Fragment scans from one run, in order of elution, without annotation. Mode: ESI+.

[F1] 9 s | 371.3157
TALL, above 30% of base peak | 59.063	129.051	268.277	268.977	371.312
MEDIUM, 5-30% | 83.049	91.056	111.043	166.950	268.255	276.913
SHORT, below 5% | 204.986

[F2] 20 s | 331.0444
TALL, above 30% of base peak | 225.041	269.028	287.038
MEDIUM, 5-30% | 56.963	91.050	123.997	128.000	146.009	149.014	150.015	163.047	179.041	181.053	183.031	187.018	195.030	207.030	207.045	239.097	243.053	251.019	254.101	270.061	271.003	314.127
SHORT, below 5% | 125.985	169.998	295.209

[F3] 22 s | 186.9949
TALL, above 30% of base peak | 104.993	112.896
MEDIUM, 5-30% | 186.995

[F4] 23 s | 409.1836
TALL, above 30% of base peak | 409.183
MEDIUM, 5-30% | 112.896	114.893	136.940	212.870	310.847
SHORT, below 5% | 138.938	210.873	212.969	234.915	236.913	268.833	292.876	308.849	310.950	334.887

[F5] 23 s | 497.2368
TALL, above 30% of base peak | 136.940	218.943	234.916	316.920	497.233
MEDIUM, 5-30% | 300.945	332.893	398.923
SHORT, below 5% | 202.972	414.896

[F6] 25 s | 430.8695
TALL, above 30% of base peak | 136.940	234.917	332.894
MEDIUM, 5-30% | 430.870
SHORT, below 5% | 371.007

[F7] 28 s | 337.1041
TALL, above 30% of base peak | 337.104
MEDIUM, 5-30% | 96.925	136.941	138.936	140.937	176.874	178.871	236.916	238.916	254.967	292.882
SHORT, below 5% | 94.931	112.899	136.978	138.957	140.951	192.904	194.906	239.071	279.042	292.907	301.206

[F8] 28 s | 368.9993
TALL, above 30% of base peak | 368.999
MEDIUM, 5-30% | 112.897	270.829	307.000
SHORT, below 5% | 114.894	136.938	189.056	248.936	270.949	271.046	271.118	279.008	281.015	286.979	287.051	287.072	308.991	309.023	324.997	325.015	333.245	351.064

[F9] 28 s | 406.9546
TALL, above 30% of base peak | 308.847	406.957
MEDIUM, 5-30% | 112.894	136.940	150.973	160.901	210.873	226.983	309.013	309.153	346.015	347.025	347.045	347.115
SHORT, below 5% | 94.929	105.066	122.067	166.951	176.874	248.936	303.031	346.915	390.186	390.200

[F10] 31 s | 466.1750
TALL, above 30% of base peak | 393.084	449.148
MEDIUM, 5-30% | 337.017	405.953	413.308	449.128	449.274	466.179
SHORT, below 5% | 83.051	163.018	195.138	225.169	337.035	384.097	427.949	449.176	449.213

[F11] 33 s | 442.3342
TALL, above 30% of base peak | 425.311	442.337
MEDIUM, 5-30% | 59.052	117.093	175.131	219.174	233.173	291.218	405.958	407.296
SHORT, below 5% | 57.033	99.085	115.074	195.117	239.161

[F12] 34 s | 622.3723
TALL, above 30% of base peak | 219.174	622.370
MEDIUM, 5-30% | 387.180	404.207	426.136
SHORT, below 5% | 105.069	105.086	121.065	203.144	208.166	267.121	409.166	415.207	425.127	426.168	432.242	453.165	454.162

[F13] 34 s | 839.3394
TALL, above 30% of base peak | 453.165
MEDIUM, 5-30% | 425.134	839.336

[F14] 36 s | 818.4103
TALL, above 30% of base peak | 415.210	432.237
MEDIUM, 5-30% | 119.085	281.137	387.179	404.205	818.408
SHORT, below 5% | 105.070	135.080	267.122	295.116	397.198

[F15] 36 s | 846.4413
TALL, above 30% of base peak | 415.210	432.236
MEDIUM, 5-30% | 119.085	281.137	846.439
SHORT, below 5% | 135.080	295.117	397.198	413.886

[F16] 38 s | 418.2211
TALL, above 30% of base peak | 119.085	120.089	418.218
MEDIUM, 5-30% | 121.093	135.080	267.123	383.234
SHORT, below 5% | 93.065	105.069	111.045	115.054	121.059	122.098	128.983	133.062	133.075	136.087	137.093	147.067	265.113	284.143	297.123	365.237	383.173	383.291	390.184	401.192	401.338

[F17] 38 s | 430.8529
TALL, above 30% of base peak | 119.086	133.064	279.124	415.206
MEDIUM, 5-30% | 135.078	297.134	413.175
SHORT, below 5% | 91.053

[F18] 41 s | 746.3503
TALL, above 30% of base peak | 415.209	432.237
MEDIUM, 5-30% | 119.086	281.136
SHORT, below 5% | 135.080	295.114	332.051	413.894	416.219	453.162	746.345

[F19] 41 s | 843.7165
TALL, above 30% of base peak | 453.168
MEDIUM, 5-30% | 415.190	429.140	429.198	429.234	429.286	429.305	429.368	455.168	456.163	456.178	457.170
SHORT, below 5% | 415.221	416.208	416.223	428.137	430.221	433.237	454.170	473.264

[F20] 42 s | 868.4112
TALL, above 30% of base peak | 453.166	454.170

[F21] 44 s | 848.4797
TALL, above 30% of base peak | 415.211	416.215	417.218	432.237	433.241	434.244
MEDIUM, 5-30% | 119.086	120.090	281.138
SHORT, below 5% | 135.081	136.084	282.142	283.144	295.118	296.121	398.204

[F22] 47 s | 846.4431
TALL, above 30% of base peak | 415.211
MEDIUM, 5-30% | 119.086	281.138	432.238	846.441
SHORT, below 5% | 135.080	295.118	397.200

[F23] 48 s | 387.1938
TALL, above 30% of base peak | 175.015	314.123	331.129	370.185	387.191
MEDIUM, 5-30% | 83.050	231.078	275.065	313.120
SHORT, below 5% | 55.058	57.072	71.049	84.055	91.053	105.070	119.084	129.071	133.063	147.115	201.129	227.045	228.054	257.057	258.059	258.078	327.083	369.167	369.205

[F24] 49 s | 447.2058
TALL, above 30% of base peak | 430.227	447.202
MEDIUM, 5-30% | 119.085	120.089	134.103	135.078	165.029	296.161	297.126	353.186	387.203	391.142
SHORT, below 5% | 81.041	107.082	111.044	133.100	143.080	147.065	149.097	150.093	150.105	241.052	281.129	282.144	331.127	401.343	411.329	412.222

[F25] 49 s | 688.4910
TALL, above 30% of base peak | 274.273
MEDIUM, 5-30% | 415.210	688.497
SHORT, below 5% | 119.085	133.089	212.237	221.136	290.271	387.206	432.223	438.197	454.186	461.215	671.467	671.491

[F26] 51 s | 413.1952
TALL, above 30% of base peak | 133.065	279.121	413.193
MEDIUM, 5-30% | 119.084	133.105	135.080	181.101	261.104	292.975	353.031	353.221	395.171	395.294	396.299
SHORT, below 5% | 81.038	89.061	111.044	123.080	129.051	159.074	189.149	201.095	263.123	283.174	353.161	378.265	378.318	396.281

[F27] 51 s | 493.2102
TALL, above 30% of base peak | 451.162	493.216
MEDIUM, 5-30% | 175.014	321.027	331.129	364.181	377.094	387.188	395.101	433.154	476.294
SHORT, below 5% | 117.009	146.976	147.020	147.119	165.031	231.067	275.070	339.028	339.042	369.190	387.203	395.128	420.226	457.369	458.326	475.299	475.360

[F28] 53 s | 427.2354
TALL, above 30% of base peak | 427.236
MEDIUM, 5-30% | 59.064	133.082	283.184	409.278	410.330
SHORT, below 5% | 89.065	164.074	177.121	178.110	367.213	391.322

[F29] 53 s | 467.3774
TALL, above 30% of base peak | 394.086	431.351	449.362	450.151
MEDIUM, 5-30% | 133.059	142.074	337.025	338.031	389.345	393.084	393.091	395.342	403.359	407.176	413.335	413.348	414.352	450.195
SHORT, below 5% | 184.084	231.213	386.995	394.121	407.197	449.269

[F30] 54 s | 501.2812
TALL, above 30% of base peak | 59.063	119.085	381.142	415.203	441.123	484.381
MEDIUM, 5-30% | 59.078	103.131	160.992	250.180	297.132	381.131	381.224	465.358	484.358
SHORT, below 5% | 132.142

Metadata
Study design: Plasma metabolomics of high and low capacity running rats fed ad libitum or calorie restricted (40%) for one year. Animals were sampled fed or fasted. The aim is to link caloric restriction effects to intrinsic oxidative capacity.
Sample: run type: pooled QC; method: reversed phase LC-QTOF
Dataset: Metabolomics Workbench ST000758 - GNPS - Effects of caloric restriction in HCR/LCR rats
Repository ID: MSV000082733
